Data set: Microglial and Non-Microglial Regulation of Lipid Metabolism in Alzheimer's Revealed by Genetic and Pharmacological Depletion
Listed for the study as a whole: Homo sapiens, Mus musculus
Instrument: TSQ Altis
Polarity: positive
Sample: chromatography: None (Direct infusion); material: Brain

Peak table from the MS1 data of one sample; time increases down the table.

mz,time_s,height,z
977.0,47,2.9e5,-
922.9,48,3.4e5,-
978.2,48,3.1e5,-
988.5,48,3.0e5,-
969.9,48,2.7e5,-
989.2,48,3.4e5,-
992.4,48,3.3e5,-
909.0,48,3.2e5,-
918.2,48,3.0e5,-
965.2,49,3.3e5,-
960.7,49,3.3e5,-
950.3,49,3.0e5,-
919.9,49,3.5e5,-
876.8,49,3.4e5,-
979.4,49,3.3e5,-
938.1,50,2.9e5,-
995.7,51,3.5e5,-
972.4,51,3.5e5,-
942.0,51,3.5e5,-
871.2,51,3.4e5,-
925.0,51,3.4e5,-
991.1,51,2.5e5,-
997.3,52,3.2e5,-
991.9,52,3.0e5,-
973.5,52,3.3e5,-
988.1,53,3.3e5,-
877.9,53,3.2e5,-
892.1,53,3.2e5,-
844.8,53,3.5e5,-
690.0,53,3.2e5,-
646.8,53,2.9e5,-
778.1,54,3.4e5,-
903.3,54,3.3e5,-
976.0,54,3.0e5,-
864.1,54,2.9e5,-
940.9,55,3.4e5,-
874.7,55,3.3e5,-
964.4,55,2.8e5,-
937.0,55,3.2e5,-
987.2,55,3.1e5,-
727.1,55,2.8e5,-
985.7,56,3.4e5,-
994.9,56,3.1e5,-
965.0,56,3.0e5,-
870.9,56,2.8e5,-
835.2,56,2.4e5,-
971.7,56,3.5e5,-
861.4,56,3.2e5,-
706.9,56,3.2e5,-
703.8,56,2.7e5,-
983.4,56,2.4e5,-
608.5,57,3.5e5,-
974.4,57,3.1e5,-
922.9,57,3.4e5,-
986.7,57,3.3e5,-
958.0,57,3.0e5,1
905.0,57,3.0e5,-
978.7,58,3.2e5,1
919.9,58,3.2e5,-
985.2,58,3.1e5,-
823.9,58,3.5e5,-
993.9,58,3.1e5,-
989.9,58,2.5e5,-
924.2,58,2.4e5,-
949.9,59,3.4e5,-
611.7,59,3.2e5,-
933.9,59,3.0e5,-
975.7,59,3.0e5,1
970.1,59,2.7e5,-
973.7,59,2.7e5,-
984.7,59,2.6e5,-
917.6,59,3.5e5,-
885.8,59,3.3e5,-
890.2,59,3.2e5,-
863.8,59,3.2e5,-
991.5,59,2.9e5,1
940.3,59,2.4e5,-
998.0,59,2.1e5,-
939.6,60,3.3e5,-
919.5,60,2.9e5,-
843.9,60,2.7e5,-
990.6,60,2.6e5,-
868.2,60,2.4e5,-
888.0,60,1.6e5,-
719.7,60,3.3e5,-
862.4,60,3.0e5,-
956.0,60,2.5e5,-
610.7,302,2.1e5,-
899.4,303,2.1e5,-
638.8,303,2.0e5,-
883.9,303,1.6e5,-
846.9,304,2.2e5,-
935.4,304,2.1e5,-
837.8,304,1.7e5,-
759.8,305,3.5e5,-
936.9,305,2.1e5,-
977.5,305,1.6e5,-
925.2,306,2.0e5,-
900.1,306,1.7e5,-
745.3,307,2.6e5,-
871.2,307,2.2e5,-
619.8,307,1.9e5,-
975.8,307,1.5e5,-
726.8,307,2.8e5,-
621.9,307,2.0e5,-
830.0,308,2.7e5,-
896.2,308,2.3e5,-
604.0,308,2.2e5,-
609.7,308,2.0e5,-
653.7,309,2.0e5,-
919.2,309,1.6e5,-
729.2,310,3.5e5,-
612.8,310,2.9e5,-
917.4,310,2.4e5,-
882.2,310,2.1e5,-
976.4,310,1.6e5,-
965.2,310,1.4e5,-
633.0,311,2.2e5,-
969.9,311,1.4e5,-
905.2,311,1.9e5,-
887.9,311,1.8e5,-
923.2,311,1.3e5,-
613.6,312,3.1e5,-
934.3,312,2.5e5,-
872.9,312,2.1e5,-
950.0,312,1.8e5,-
988.9,312,1.5e5,-
910.1,313,2.9e5,-
856.1,313,2.1e5,-
620.1,313,1.8e5,-
927.3,313,1.5e5,-
881.1,313,1.4e5,-
608.1,314,2.2e5,-
844.1,314,2.1e5,-
720.2,314,1.8e5,-
985.8,314,1.4e5,-
937.5,315,3.4e5,-
895.7,315,2.7e5,-
611.6,315,2.3e5,-
712.9,315,1.8e5,-
925.5,315,2.6e5,-
951.1,315,2.1e5,-
991.0,315,2.1e5,-
892.1,315,2.0e5,-
623.8,316,2.0e5,-
967.1,316,1.4e5,-
954.9,317,2.2e5,1
708.0,317,2.2e5,-
957.2,317,1.7e5,-
963.4,317,1.6e5,-
618.1,318,2.7e5,-
873.8,318,2.5e5,-
865.1,318,2.4e5,-
846.7,318,2.4e5,-
869.0,318,1.6e5,-
886.8,318,1.2e5,-
717.4,319,3.0e5,-
914.3,319,2.5e5,-
935.0,319,2.1e5,-
893.2,319,2.1e5,-
610.7,319,2.0e5,-
906.0,319,1.5e5,-
720.9,319,1.5e5,-
821.2,319,2.6e5,-
839.3,319,2.6e5,-
820.3,319,2.5e5,-
972.9,319,1.7e5,-
954.0,319,1.4e5,-
860.7,320,2.8e5,-
988.6,320,2.2e5,-
928.2,320,2.0e5,-
938.1,320,1.9e5,-
625.4,321,2.3e5,-
909.9,321,2.3e5,-
982.4,321,2.1e5,-
638.2,321,1.9e5,-
863.8,321,1.9e5,-
968.4,321,1.9e5,-
902.0,321,1.8e5,-
924.9,321,1.8e5,-
988.1,321,1.8e5,-
986.8,321,1.7e5,-
972.0,321,1.6e5,-
865.8,321,1.6e5,-
977.5,322,2.2e5,1
973.5,322,2.0e5,-
893.9,322,1.2e5,-
662.0,323,2.7e5,-
956.4,323,2.1e5,-
857.2,323,2.0e5,-
921.2,323,1.9e5,-
943.1,323,1.1e5,-
989.3,323,1.6e5,-
884.0,323,1.2e5,-
897.9,324,1.9e5,-
983.3,324,1.5e5,-
773.8,325,3.1e5,-
971.6,325,2.6e5,-
885.7,325,2.2e5,-
918.6,325,2.1e5,-
